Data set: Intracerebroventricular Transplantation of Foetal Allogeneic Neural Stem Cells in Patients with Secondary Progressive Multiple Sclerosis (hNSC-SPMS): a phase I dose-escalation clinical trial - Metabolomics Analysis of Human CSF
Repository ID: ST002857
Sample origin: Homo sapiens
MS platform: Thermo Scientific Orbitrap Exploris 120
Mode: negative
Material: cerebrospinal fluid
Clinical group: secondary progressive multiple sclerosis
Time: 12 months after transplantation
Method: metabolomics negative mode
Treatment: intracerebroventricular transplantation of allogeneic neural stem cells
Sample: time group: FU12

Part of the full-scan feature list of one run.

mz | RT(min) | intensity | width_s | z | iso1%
850.4903 | 3.12 | 8.4e4 | 11 | - | -
225.0620 | 3.12 | 6.2e4 | 4 | - | -
551.1299 | 3.13 | 8.9e5 | 2 | 1 | 38
132.8679 | 3.13 | 7.7e5 | 5 | - | -
614.1253 | 3.13 | 7.1e5 | 2 | 1 | 44
126.9050 | 3.13 | 6.8e5 | 25 | - | -
521.1007 | 3.13 | 3.7e5 | 2 | 1 | 34
389.0401 | 3.13 | 2.8e5 | 2 | - | -
94.9808 | 3.13 | 1.6e5 | 12 | - | -
507.0852 | 3.13 | 1.3e5 | 1 | - | -
89.0244 | 3.13 | 4.8e5 | 5 | - | -
87.0088 | 3.13 | 2.3e5 | 12 | - | -
121.0296 | 3.13 | 8.6e4 | 12 | - | -
599.5254 | 3.13 | 8.5e4 | 1 | - | -
118.9183 | 3.13 | 7.7e4 | 10 | - | -
874.1427 | 3.13 | 6.5e4 | 4 | - | -
588.3414 | 3.13 | 6.1e4 | 4 | - | -
536.3808 | 3.14 | 2.8e5 | 8 | 1 | 30
340.2033 | 3.14 | 1.3e5 | 12 | - | -
871.1434 | 3.14 | 1.1e5 | 2 | - | -
799.0688 | 3.14 | 7.8e4 | 2 | - | -
128.9330 | 3.14 | 7.2e4 | 9 | - | -
653.4591 | 3.14 | 7.0e4 | 5 | - | -
215.0329 | 3.14 | 6.9e4 | 3 | - | -
595.1018 | 3.14 | 1.1e6 | 2 | 1 | 51
631.0783 | 3.14 | 1.0e6 | 2 | 1 | 55
337.2362 | 3.14 | 3.0e5 | 2 | - | -
658.0973 | 3.14 | 2.1e5 | 2 | 1 | 42
236.0962 | 3.14 | 1.9e5 | 11 | - | -
495.3178 | 3.14 | 1.8e5 | 2 | - | -
717.3565 | 3.14 | 1.7e5 | 2 | 1 | 63
485.2711 | 3.14 | 1.5e5 | 7 | - | -
323.2204 | 3.14 | 1.1e5 | 2 | - | -
721.1278 | 3.14 | 1.0e5 | 2 | 1 | 72
613.5595 | 3.14 | 9.3e4 | 2 | - | -
441.2630 | 3.14 | 9.2e4 | 6 | - | -
867.1865 | 3.14 | 8.9e4 | 7 | 1 | 82
133.9918 | 3.14 | 8.6e4 | 6 | - | -
179.0350 | 3.14 | 8.2e4 | 6 | - | -
569.3286 | 3.14 | 8.0e4 | 4 | - | -
506.0520 | 3.14 | 7.2e4 | 6 | - | -
241.0722 | 3.14 | 7.0e4 | 2 | - | -
785.0716 | 3.14 | 6.4e4 | 2 | - | -
647.1271 | 3.14 | 6.3e4 | 6 | - | -
421.1485 | 3.14 | 6.3e4 | 6 | - | -
116.9520 | 3.14 | 6.2e4 | 2 | - | -
678.5524 | 3.14 | 6.0e4 | 3 | - | -
351.2208 | 3.14 | 1.3e6 | 2 | 1 | 16
511.4732 | 3.14 | 9.4e5 | 1 | 1 | 38
417.3406 | 3.14 | 7.9e5 | 3 | 1 | 27
729.6255 | 3.14 | 5.0e5 | 2 | 1 | 61
301.2385 | 3.14 | 3.5e5 | 2 | - | -
561.4377 | 3.14 | 3.1e5 | 2 | 1 | 32
275.0544 | 3.14 | 3.0e5 | 9 | - | -
524.1117 | 3.14 | 2.1e5 | 11 | - | -
136.8631 | 3.14 | 1.9e5 | 2 | - | -
291.2097 | 3.14 | 1.4e5 | 1 | - | -
533.4552 | 3.14 | 1.0e5 | 1 | - | -
645.1301 | 3.14 | 9.5e4 | 10 | - | -
137.8919 | 3.14 | 9.1e4 | 5 | - | -
313.1916 | 3.14 | 8.1e4 | 1 | - | -
291.2001 | 3.14 | 7.4e4 | 9 | - | -
369.2586 | 3.14 | 6.6e4 | 9 | - | -
161.9136 | 3.15 | 1.2e5 | 8 | - | -
128.0353 | 3.15 | 9.1e4 | 8 | - | -
918.0600 | 3.15 | 7.4e4 | 1 | - | -
116.9724 | 3.15 | 6.8e4 | 10 | - | -
789.5924 | 3.15 | 6.2e4 | 1 | - | -
927.3398 | 3.15 | 3.1e5 | 1 | 1 | 74
791.3753 | 3.15 | 2.5e5 | 2 | 1 | 59
881.0830 | 3.15 | 1.7e5 | 1 | 1 | 55
160.0377 | 3.15 | 1.2e5 | 10 | - | -
349.0550 | 3.15 | 7.2e4 | 7 | - | -
919.0578 | 3.15 | 6.9e4 | 5 | - | -
783.0736 | 3.15 | 6.4e4 | 3 | - | -
338.2394 | 3.15 | 6.2e4 | 2 | - | -
581.1404 | 3.16 | 6.8e5 | 5 | 1 | 39
734.0955 | 3.16 | 6.8e5 | 2 | 1 | 63
789.0353 | 3.16 | 3.8e5 | 2 | 1 | 71
311.2956 | 3.16 | 2.3e5 | 3 | - | -
157.1234 | 3.16 | 6.1e4 | 10 | - | -
731.1209 | 3.16 | 9.1e5 | 1 | 1 | 50
717.1052 | 3.16 | 5.8e5 | 1 | 1 | 61
68.9958 | 3.16 | 3.8e5 | 23 | - | -
91.0220 | 3.16 | 2.7e5 | 3 | - | -
425.1853 | 3.16 | 1.1e5 | 11 | - | -
533.1838 | 3.16 | 6.8e4 | 1 | - | -
141.0169 | 3.17 | 5.7e5 | 7 | - | -
221.1214 | 3.17 | 5.7e5 | 11 | - | -
841.5792 | 3.17 | 8.4e4 | 6 | - | -
826.5602 | 3.18 | 7.9e4 | 12 | - | -
372.2940 | 3.18 | 7.1e4 | 5 | - | -
578.1405 | 3.18 | 6.7e4 | 4 | - | -
595.1561 | 3.18 | 1.0e6 | 3 | 1 | 47
445.0847 | 3.18 | 8.6e5 | 4 | 1 | 29
598.1307 | 3.18 | 3.9e5 | 4 | 1 | 44
953.1226 | 3.18 | 1.5e5 | 4 | 1 | 75
727.1080 | 3.18 | 7.2e4 | 2 | - | -
929.1327 | 3.18 | 9.5e5 | 3 | 1 | 74
893.1561 | 3.18 | 9.2e5 | 3 | 1 | 81
575.1051 | 3.18 | 4.5e5 | 5 | 1 | 24
817.3909 | 3.18 | 2.6e5 | 2 | 1 | 83
363.2517 | 3.18 | 2.4e5 | 2 | - | -
327.2541 | 3.18 | 2.0e5 | 2 | - | -
587.4536 | 3.18 | 1.8e5 | 2 | 1 | 51
521.3337 | 3.18 | 1.3e5 | 2 | - | -
140.9862 | 3.18 | 9.3e4 | 11 | - | -
517.1521 | 3.18 | 8.1e4 | 4 | - | -
876.5045 | 3.18 | 6.8e4 | 6 | - | -
373.0627 | 3.18 | 6.5e4 | 4 | - | -
377.2365 | 3.19 | 7.5e5 | 2 | 1 | 22
595.1016 | 3.19 | 4.0e5 | 2 | 1 | 52
563.5046 | 3.19 | 3.6e5 | 1 | 1 | 46
755.6409 | 3.19 | 3.5e5 | 2 | 1 | 50
317.2253 | 3.19 | 3.1e5 | 2 | 1 | 31
443.3563 | 3.19 | 2.7e5 | 2 | 1 | 26
956.1511 | 3.19 | 1.6e5 | 3 | 1 | 75
743.3719 | 3.19 | 1.4e5 | 2 | 1 | 59
349.2359 | 3.19 | 9.7e4 | 2 | - | -
147.0187 | 3.19 | 5.9e4 | 3 | - | -
745.1182 | 3.19 | 4.7e5 | 2 | 1 | 70
781.0945 | 3.19 | 4.0e5 | 2 | 1 | 69
655.0684 | 3.20 | 1.8e5 | 2 | 1 | 67
337.3113 | 3.20 | 1.5e5 | 3 | - | -
808.1144 | 3.20 | 1.1e5 | 1 | 1 | 77
875.1428 | 3.20 | 7.2e4 | 4 | - | -
100.9259 | 3.20 | 7.0e4 | 10 | - | -
871.1445 | 3.20 | 1.6e5 | 4 | - | -
581.0495 | 3.20 | 1.3e5 | 3 | 1 | 42
817.1577 | 3.20 | 1.2e5 | 2 | 1 | 76
658.0972 | 3.20 | 1.1e5 | 3 | - | -
168.9894 | 3.20 | 9.6e4 | 7 | - | -
378.2936 | 3.20 | 7.1e4 | 2 | - | -
158.9117 | 3.20 | 6.9e4 | 8 | - | -
631.0784 | 3.21 | 1.1e6 | 2 | 1 | 52
341.1740 | 3.21 | 6.1e5 | 8 | 1 | 16
365.2185 | 3.21 | 5.7e5 | 10 | 1 | 19
641.1074 | 3.21 | 2.7e5 | 1 | 1 | 52
351.2028 | 3.21 | 2.6e5 | 10 | - | -
393.2960 | 3.21 | 1.2e5 | 4 | - | -
594.3754 | 3.21 | 8.4e4 | 2 | - | -
831.5942 | 3.21 | 7.0e4 | 4 | - | -
806.1346 | 3.21 | 6.8e4 | 3 | - | -
816.5317 | 3.21 | 6.4e4 | 4 | - | -
655.1230 | 3.21 | 6.7e5 | 1 | 1 | 41
519.3907 | 3.21 | 5.6e5 | 12 | - | -
305.1974 | 3.21 | 5.5e5 | 5 | 1 | 16
859.0912 | 3.21 | 3.8e5 | 1 | 1 | 52
857.0929 | 3.21 | 3.5e5 | 2 | - | -
858.0936 | 3.21 | 3.1e5 | 1 | - | -
374.0441 | 3.21 | 2.6e5 | 2 | - | -
821.1164 | 3.21 | 2.3e5 | 2 | - | -
473.3851 | 3.21 | 2.1e5 | 11 | - | -
449.2945 | 3.21 | 1.7e5 | 5 | - | -
873.1427 | 3.21 | 1.2e5 | 3 | 1 | 61
893.3880 | 3.21 | 7.3e4 | 1 | - | -
240.0809 | 3.21 | 7.0e4 | 8 | - | -
701.5942 | 3.21 | 6.9e4 | 5 | - | -
75.0088 | 3.21 | 5.9e4 | 2 | - | -
671.1542 | 3.22 | 1.3e6 | 2 | 1 | 55
129.0557 | 3.22 | 1.2e5 | 10 | - | -
118.0159 | 3.22 | 1.1e5 | 23 | - | -
279.1636 | 3.22 | 9.0e4 | 8 | - | -
872.1452 | 3.22 | 8.3e4 | 3 | - | -
868.6071 | 3.22 | 7.6e4 | 11 | - | -
269.2486 | 3.22 | 6.3e4 | 2 | - | -
660.1365 | 3.22 | 1.0e5 | 4 | - | -
688.1138 | 3.22 | 9.7e4 | 2 | - | -
721.0932 | 3.22 | 7.4e4 | 2 | - | -
339.3267 | 3.22 | 6.4e4 | 3 | - | -
685.1155 | 3.23 | 2.7e5 | 2 | 1 | 68
419.1514 | 3.23 | 1.3e5 | 3 | - | -
160.9433 | 3.23 | 1.1e5 | 12 | - | -
135.8948 | 3.23 | 5.2e5 | 2 | - | -
137.8919 | 3.23 | 1.9e5 | 2 | - | -
677.5496 | 3.23 | 1.4e5 | 2 | 1 | 46
750.5434 | 3.23 | 9.8e4 | 1 | - | -
400.3069 | 3.24 | 7.5e5 | 2 | 1 | 27
639.5571 | 3.24 | 4.9e5 | 2 | 1 | 36
587.3393 | 3.24 | 3.6e5 | 2 | 1 | 32
613.5413 | 3.24 | 3.5e5 | 2 | 1 | 42
467.2867 | 3.24 | 1.6e5 | 4 | - | -
766.5390 | 3.24 | 1.4e5 | 2 | 1 | 63
875.4934 | 3.24 | 9.5e4 | 14 | - | -
902.5219 | 3.24 | 8.9e4 | 11 | - | -
715.1437 | 3.24 | 8.7e4 | 2 | - | -
443.2419 | 3.24 | 7.8e4 | 3 | - | -
535.0982 | 3.24 | 6.2e4 | 2 | - | -
657.1385 | 3.24 | 1.0e6 | 2 | 1 | 42
567.0883 | 3.24 | 4.7e5 | 2 | 1 | 35
731.1210 | 3.24 | 2.5e5 | 2 | 1 | 53
304.9643 | 3.24 | 1.6e5 | 1 | - | -
725.1254 | 3.24 | 1.3e5 | 1 | 1 | 44
284.2677 | 3.24 | 1.1e5 | 2 | - | -
716.5236 | 3.24 | 1.0e5 | 2 | - | -
742.5397 | 3.24 | 8.4e4 | 3 | - | -
465.3072 | 3.24 | 8.2e4 | 8 | - | -
727.0749 | 3.24 | 7.7e4 | 2 | - | -
617.4819 | 3.24 | 6.2e4 | 8 | - | -
377.0038 | 3.25 | 6.9e5 | 2 | 1 | 27
